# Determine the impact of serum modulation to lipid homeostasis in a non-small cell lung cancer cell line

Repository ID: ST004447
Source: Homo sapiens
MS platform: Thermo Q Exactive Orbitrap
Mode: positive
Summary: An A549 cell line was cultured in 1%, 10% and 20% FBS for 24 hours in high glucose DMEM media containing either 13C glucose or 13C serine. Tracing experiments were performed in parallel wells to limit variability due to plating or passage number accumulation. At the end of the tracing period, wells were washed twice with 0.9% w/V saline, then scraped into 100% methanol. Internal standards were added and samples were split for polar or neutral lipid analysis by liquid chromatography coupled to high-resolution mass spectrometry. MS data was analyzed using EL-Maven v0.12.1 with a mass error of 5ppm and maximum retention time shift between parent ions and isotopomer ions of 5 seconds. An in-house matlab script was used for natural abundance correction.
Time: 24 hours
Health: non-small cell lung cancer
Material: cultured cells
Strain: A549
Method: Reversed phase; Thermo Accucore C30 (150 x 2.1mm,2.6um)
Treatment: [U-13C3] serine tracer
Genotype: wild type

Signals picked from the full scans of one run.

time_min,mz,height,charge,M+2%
30.80,604.348,1.4e5,-,-
30.80,321.314,8.5e4,-,-
30.80,760.463,8.4e4,-,-
30.81,436.217,3.4e5,-,-
30.81,301.216,9.2e4,-,-
30.81,521.512,8.2e4,-,-
30.82,417.729,2.1e5,-,-
30.83,355.368,1.1e5,-,-
30.84,464.130,7.8e4,-,-
30.87,1020.988,1.2e5,1,-
30.89,613.162,8.2e4,-,-
30.91,369.351,1.2e5,-,-
30.92,785.715,8.0e4,-,-
30.92,578.437,7.9e4,-,-
30.93,780.759,4.7e5,1,17
30.93,342.107,1.8e5,-,-
30.94,417.228,4.9e5,-,-
30.95,406.138,1.5e5,-,-
30.95,332.119,1.5e5,-,-
30.95,652.187,1.4e5,-,-
30.96,283.121,1.7e5,-,-
30.96,1292.311,8.6e4,-,-
31.15,556.297,8.8e4,-,-
31.16,718.385,7.9e4,-,-
31.20,450.233,1.1e5,-,-
31.21,445.120,3.2e5,-,-
31.21,539.522,1.8e5,-,-
31.22,465.216,1.4e5,-,-
31.23,267.171,2.4e5,-,-
31.23,332.331,9.5e4,-,-
31.23,1315.315,7.8e4,-,-
31.24,311.164,9.9e4,-,-
31.24,465.448,9.4e4,-,-
31.24,1101.050,8.9e4,1,-
31.25,615.449,1.0e5,-,-
31.25,525.470,7.8e4,-,-
31.26,249.184,8.6e4,-,-
31.27,249.133,1.7e5,-,-
31.27,316.227,7.9e4,-,-
31.27,596.222,1.7e5,-,-
31.34,332.221,7.7e4,-,-
31.35,240.232,9.5e4,-,-
31.35,519.242,8.7e4,-,-
31.40,630.331,2.1e5,1,-
31.40,565.538,1.6e5,1,-
31.40,330.208,7.7e4,-,-
31.41,380.264,7.7e4,-,-
31.42,343.105,1.3e5,-,-
31.44,520.395,8.6e4,-,-
31.46,584.291,7.8e4,-,-
31.51,754.743,1.1e5,-,-
31.52,521.326,8.2e4,-,-
31.56,493.480,1.2e5,-,-
31.56,273.184,7.8e4,-,-
31.57,390.222,8.2e4,-,-
31.60,555.176,2.8e5,-,-
31.60,287.079,1.9e5,-,-
31.60,554.533,1.2e5,-,-
31.62,324.237,1.1e5,-,-
31.85,688.198,1.2e5,-,-
31.85,322.176,8.2e4,-,-
31.94,224.063,1.4e5,-,-
31.97,1100.274,1.1e5,-,-
31.98,578.437,9.2e4,-,-
32.07,587.273,2.2e5,-,-
32.07,482.447,1.0e5,-,-
32.07,910.257,8.6e4,-,-
32.10,1356.323,8.5e4,-,-
32.13,298.081,1.3e5,-,-
32.14,232.075,3.0e5,-,-
32.14,284.294,8.4e4,-,-
32.20,442.337,5.3e5,1,-
32.20,266.159,2.9e5,-,-
32.20,382.279,2.2e5,-,-
32.20,491.374,8.2e4,-,-
32.22,688.198,1.2e5,-,-
32.23,851.251,9.2e4,-,-
32.24,357.066,1.1e5,-,-
32.25,595.585,8.7e4,-,-
32.29,342.112,8.3e4,-,-
32.30,446.119,1.0e5,-,-
32.30,896.296,7.8e4,-,-
32.31,505.496,8.1e4,-,-
32.34,389.111,3.4e5,-,-
32.39,1314.313,1.3e5,-,-
32.40,721.576,1.1e5,-,-
32.40,390.110,7.7e4,-,-
32.45,322.176,8.2e4,-,-
32.52,481.156,1.3e5,-,-
32.52,567.555,1.0e5,-,-
32.56,549.416,9.7e4,-,-
32.58,394.196,1.2e5,-,-
32.59,551.483,2.1e5,-,-
32.61,519.138,8.6e4,-,-
32.62,644.492,8.4e4,-,-
32.67,253.195,1.0e5,-,-
32.68,373.098,1.9e5,-,-
32.68,522.204,1.6e5,-,-
32.69,588.316,1.2e5,-,-
32.69,512.378,1.0e5,-,-
32.69,426.306,7.7e4,-,-
32.79,551.270,5.4e5,-,-
32.79,537.536,1.2e5,-,-
32.82,520.395,7.7e4,-,-
32.87,782.774,1.4e5,-,-
32.88,338.144,1.5e5,-,-
32.90,587.366,8.1e4,-,-
32.92,783.777,9.3e4,-,-
32.97,575.257,9.6e4,-,-
33.01,480.157,4.1e5,-,-
33.02,279.159,3.0e5,-,-
33.02,511.490,2.6e5,-,-
33.02,1132.313,9.3e4,-,-
33.03,523.452,1.7e5,-,-
33.03,399.250,1.4e5,-,-
33.03,596.290,8.0e4,-,-
33.09,381.297,1.2e5,-,-
33.10,415.127,2.5e5,-,-
33.13,673.492,7.7e4,-,-
33.14,353.265,8.9e4,-,-
33.18,304.248,9.1e4,-,-
33.24,686.182,8.0e4,-,-
33.26,607.546,9.1e4,-,-
33.31,272.172,8.1e4,-,-
33.35,449.432,8.1e4,-,-
33.36,718.385,7.7e4,-,-
33.44,390.110,8.8e4,-,-
33.44,549.415,7.9e4,-,-
33.45,906.672,8.7e4,-,-
33.47,477.464,1.2e5,-,-
33.48,223.096,2.0e5,-,-
33.48,227.022,1.6e5,-,-
33.48,453.238,7.7e4,-,-
33.53,360.323,4.1e5,-,-
33.54,516.292,9.6e4,-,-
33.55,552.485,8.2e4,-,-
33.71,361.326,9.5e4,-,-
33.72,1143.204,9.7e4,-,-
33.73,1079.192,1.2e5,-,-
33.74,887.155,7.7e4,-,-
33.77,1271.230,8.2e4,-,-
33.83,254.161,3.0e5,-,-
33.86,951.167,9.4e4,-,-
33.94,203.052,1.6e5,-,-
34.00,368.425,3.9e5,1,-
34.03,685.435,1.3e5,-,-
34.03,1015.180,1.2e5,-,-
34.04,1207.217,9.0e4,-,-
34.05,329.156,1.4e5,-,-
34.05,304.299,8.5e4,-,-
34.10,341.028,1.0e5,-,-
34.11,384.193,1.8e5,1,-
34.11,425.214,1.2e5,-,-
34.16,217.104,1.9e5,-,-
34.16,331.208,7.8e4,-,-
34.17,327.141,1.1e5,-,-
34.18,337.074,2.0e5,-,-
34.19,604.245,8.0e4,-,-
34.26,285.065,9.8e4,-,-
34.27,277.061,1.1e5,-,-
34.35,241.101,3.9e5,-,-
34.35,263.083,1.1e5,-,-
34.39,393.297,2.0e5,-,-
34.40,441.173,7.7e4,-,-
34.48,411.093,2.6e5,-,-
34.48,343.136,1.2e5,-,-
34.52,329.193,9.9e4,-,-
34.53,299.043,2.6e5,-,-
34.53,351.057,1.5e5,-,-
34.54,1335.242,8.4e4,-,-
34.56,284.073,1.8e5,-,-
34.56,256.104,1.0e5,-,-
34.59,299.065,1.2e5,-,-
34.60,277.082,3.5e5,-,-
34.60,360.149,2.2e5,-,-
34.61,591.224,1.8e5,-,-
34.62,301.140,1.2e5,-,-
34.65,271.115,2.2e5,-,-
34.66,343.208,1.3e5,-,-
34.67,387.235,9.8e4,-,-
34.67,487.032,9.1e4,-,-
34.70,485.112,1.6e5,-,-
34.70,419.044,1.5e5,-,-
34.72,366.108,1.0e5,-,-
34.73,821.377,9.2e4,1,-
34.73,400.167,8.9e4,-,-
34.74,645.272,3.7e5,1,-
34.76,389.250,1.5e5,-,-
34.76,624.846,8.1e4,-,-
34.77,352.897,1.0e5,-,-
34.78,326.128,6.3e5,-,-
34.78,413.120,2.9e5,-,-
34.78,519.241,1.8e5,-,-
34.78,661.246,1.1e5,-,-
34.79,216.922,1.8e5,-,-
34.81,430.913,2.6e5,-,-
34.81,362.926,1.9e5,-,-
34.82,420.884,1.5e5,-,-
34.83,498.901,1.7e5,-,-
34.84,258.110,2.2e5,-,-
